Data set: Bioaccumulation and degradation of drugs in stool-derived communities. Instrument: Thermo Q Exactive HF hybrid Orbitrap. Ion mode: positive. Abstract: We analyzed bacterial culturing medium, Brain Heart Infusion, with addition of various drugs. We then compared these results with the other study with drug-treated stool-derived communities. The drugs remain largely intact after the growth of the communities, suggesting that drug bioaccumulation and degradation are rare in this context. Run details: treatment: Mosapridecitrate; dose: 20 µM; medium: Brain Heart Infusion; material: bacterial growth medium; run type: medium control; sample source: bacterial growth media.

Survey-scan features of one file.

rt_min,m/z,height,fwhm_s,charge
1.94,141.0660,5.7e5,5,-
1.94,146.1289,5.0e5,3,-
1.94,322.1872,4.8e5,2,-
1.94,641.3291,4.8e5,4,-
1.94,100.1124,4.4e5,10,-
1.94,339.1667,4.4e5,5,-
1.94,228.1344,4.3e5,4,-
1.94,103.0546,4.2e5,4,-
1.94,206.1026,4.1e5,8,-
1.94,330.1814,4.1e5,3,-
1.94,566.2723,3.6e5,2,-
1.95,125.0711,4.4e6,4,1
1.95,303.1705,2.6e6,5,1
1.95,221.1034,1.6e6,2,1
1.95,392.2547,1.3e6,3,1
1.95,70.0656,1.2e6,2,-
1.95,475.2927,1.1e6,4,1
1.95,295.1291,9.9e5,3,-
1.95,223.1442,9.0e5,5,-
1.95,604.3346,7.2e5,3,1
1.95,144.1020,6.3e5,13,-
1.95,248.1395,5.2e5,7,-
1.95,443.3233,4.9e5,5,-
1.95,275.1602,4.9e5,4,-
1.95,574.2868,4.3e5,3,-
1.95,572.3658,3.9e5,3,-
1.95,374.1826,3.9e5,3,-
1.95,416.0541,3.7e5,3,-
1.95,586.3601,3.6e5,2,-
1.95,259.1444,3.4e5,5,-
1.95,342.1808,3.3e5,7,-
1.96,262.0977,1.6e6,2,-
1.96,242.1863,1.1e6,2,-
1.96,245.1285,6.0e5,5,-
1.96,193.0972,5.6e5,3,-
1.96,218.0926,3.6e5,5,-
1.96,248.1606,3.4e5,5,-
1.96,428.2507,3.3e5,3,-
1.97,172.1081,2.4e6,2,-
1.97,239.1755,2.2e6,2,1
1.97,175.0867,2.2e6,2,-
1.97,60.0643,1.9e6,9,-
1.97,151.0867,1.0e6,3,-
1.97,60.0580,7.4e5,8,-
1.97,184.0969,6.4e5,2,-
1.97,318.2177,6.3e5,2,-
1.97,230.1863,5.5e5,3,-
1.97,150.0663,4.3e5,2,-
1.97,400.2555,4.0e5,2,-
1.97,225.0847,3.7e5,5,-
1.97,257.1498,3.6e5,7,-
1.97,402.3078,1.9e6,3,1
1.97,313.1549,1.4e6,3,1
1.97,215.0486,9.5e5,5,-
1.97,117.1025,8.9e5,3,-
1.97,283.1289,7.4e5,3,-
1.97,259.1037,7.1e5,2,-
1.97,84.0561,6.3e5,2,-
1.97,390.1761,5.9e5,2,-
1.97,160.1334,5.5e5,5,-
1.97,208.1559,4.8e5,2,-
1.97,280.9957,4.4e5,6,-
1.97,512.2873,4.4e5,6,-
1.97,346.2604,3.3e5,3,-
1.98,211.1191,1.4e6,3,-
1.98,298.1149,1.2e6,3,-
1.98,221.0922,9.7e5,5,-
1.98,177.1387,5.9e5,3,-
1.98,75.0688,3.9e5,2,-
1.98,184.0831,3.3e5,2,-
1.99,169.0973,4.6e6,2,1
1.99,109.0763,1.9e6,3,-
1.99,138.1027,1.0e6,2,-
1.99,554.3302,1.0e6,4,1
1.99,147.0553,8.6e5,2,-
1.99,246.1336,3.7e5,7,-
1.99,378.2286,3.4e5,5,-
1.99,285.1347,4.6e6,2,1
1.99,131.0948,2.8e6,2,-
1.99,264.1708,2.8e6,3,1
1.99,441.3073,2.0e6,5,1
1.99,200.0919,1.9e6,3,-
1.99,303.1341,1.3e6,2,1
1.99,473.3449,1.0e6,2,-
1.99,273.1324,6.0e5,2,-
1.99,376.2100,6.0e5,2,-
1.99,213.1598,5.2e5,5,-
1.99,148.1081,5.1e5,5,-
1.99,130.5143,4.2e5,2,-
1.99,129.6825,4.2e5,1,-
1.99,184.1446,3.8e5,3,-
1.99,309.2036,3.8e5,2,-
1.99,366.2369,3.4e5,4,-
2.00,252.1474,3.2e6,2,-
2.00,62.7869,3.1e6,2,-
2.00,62.7879,2.2e6,2,-
2.00,594.3978,1.8e6,2,1
2.00,625.3666,1.4e6,2,1
2.00,299.1966,1.2e6,4,-
2.00,100.0509,1.1e6,2,-
2.00,351.0752,9.9e5,2,-
2.00,110.0715,9.1e5,2,-
2.00,128.0708,5.6e5,18,-
2.00,231.1452,5.1e5,2,-
2.00,550.1963,5.1e5,2,-
2.00,501.2933,5.0e5,2,-
2.00,81.0452,4.8e5,2,-
2.00,291.1163,4.8e5,2,-
2.00,189.1023,4.7e5,2,-
2.00,137.1415,4.3e5,2,-
2.00,255.1164,4.0e5,2,-
2.00,119.0898,3.9e5,27,-
2.00,63.0378,3.7e5,2,-
2.00,223.1553,3.4e5,3,-
2.01,370.2085,2.2e6,2,1
2.01,231.1129,2.1e6,2,-
2.01,169.0608,1.8e6,3,-
2.01,186.0874,1.6e6,3,-
2.01,518.2588,1.6e6,3,1
2.01,552.3758,1.3e6,7,1
2.01,333.1810,1.1e6,3,1
2.01,99.0556,9.0e5,2,-
2.01,273.1599,8.7e5,2,-
2.01,252.1697,7.9e5,3,-
2.01,241.1547,7.6e5,4,-
2.01,839.5232,6.8e5,2,1
2.01,534.2329,6.8e5,3,-
2.01,198.1602,6.2e5,3,-
2.01,567.2777,5.2e5,2,-
2.01,871.4920,5.2e5,2,1
2.01,124.0672,5.1e5,2,-
2.01,358.1872,4.3e5,2,-
2.01,390.2236,4.3e5,5,-
2.01,541.3348,3.8e5,3,-
2.01,612.3510,3.8e5,2,-
2.01,282.1333,3.7e5,2,-
2.01,470.2615,3.7e5,7,-
2.01,235.1079,3.5e5,2,-
2.01,74.0603,1.7e6,2,-
2.01,196.0970,1.6e6,2,-
2.01,210.1125,1.2e6,3,-
2.01,588.4334,8.8e5,2,-
2.01,362.2108,7.3e5,3,-
2.01,671.4129,7.1e5,3,1
2.01,300.1554,7.0e5,3,-
2.01,429.3073,6.5e5,4,-
2.01,221.1285,6.0e5,3,-
2.01,271.1443,5.4e5,3,-
2.01,199.1190,4.7e5,2,-
2.01,215.1026,4.4e5,4,-
2.01,158.1540,3.9e5,11,-
2.01,219.1241,3.9e5,2,-
2.02,237.1234,4.8e6,2,1
2.02,740.4556,3.5e6,2,1
2.02,200.1030,3.3e6,2,-
2.02,247.1190,1.9e6,2,-
2.02,239.1391,1.5e6,3,-
2.02,362.1935,1.4e6,3,-
2.02,627.3172,1.4e6,2,1
2.02,310.1875,7.4e5,3,-
2.02,116.1072,6.6e5,3,-
2.02,572.3450,6.0e5,3,1
2.02,217.1296,5.5e5,2,-
2.02,233.0591,5.0e5,5,-
2.02,285.1242,4.0e5,4,-
2.02,148.0605,3.3e5,8,-
2.03,419.2151,2.8e6,2,-
2.03,163.1230,1.3e6,3,-
2.03,246.1833,1.1e6,3,-
2.03,561.3132,8.4e5,3,-
2.03,207.1128,6.3e5,4,-
2.03,102.0553,3.9e5,12,-
2.03,241.1005,3.4e5,4,-
2.03,678.3973,3.3e5,2,-
2.03,489.3650,4.7e6,2,1
2.03,86.0968,4.7e6,5,1
2.03,223.0938,4.5e6,2,-
2.03,303.2391,2.7e6,2,1
2.03,216.0980,2.7e6,4,1
2.03,452.2506,2.0e6,5,1
2.03,61.2958,1.8e6,3,-
2.03,61.2968,1.2e6,3,-
2.03,328.1658,1.0e6,3,-
2.03,584.3209,1.0e6,2,-
2.03,127.0867,9.8e5,3,-
2.03,287.1424,8.3e5,6,-
2.03,345.1109,7.2e5,3,-
2.03,267.1688,7.1e5,3,-
2.03,399.2241,6.9e5,3,-
2.03,717.4558,6.8e5,2,-
2.03,692.3980,6.0e5,2,1
2.03,199.0714,5.6e5,5,-
2.03,366.2251,5.5e5,2,-
2.03,113.0478,5.4e5,2,-
2.03,408.2493,4.8e5,3,-
2.03,152.0706,4.3e5,3,-
2.03,233.1397,3.4e5,2,-
2.04,374.1710,1.1e6,4,1
2.04,327.2390,1.0e6,3,-
2.04,531.3291,8.8e5,2,-
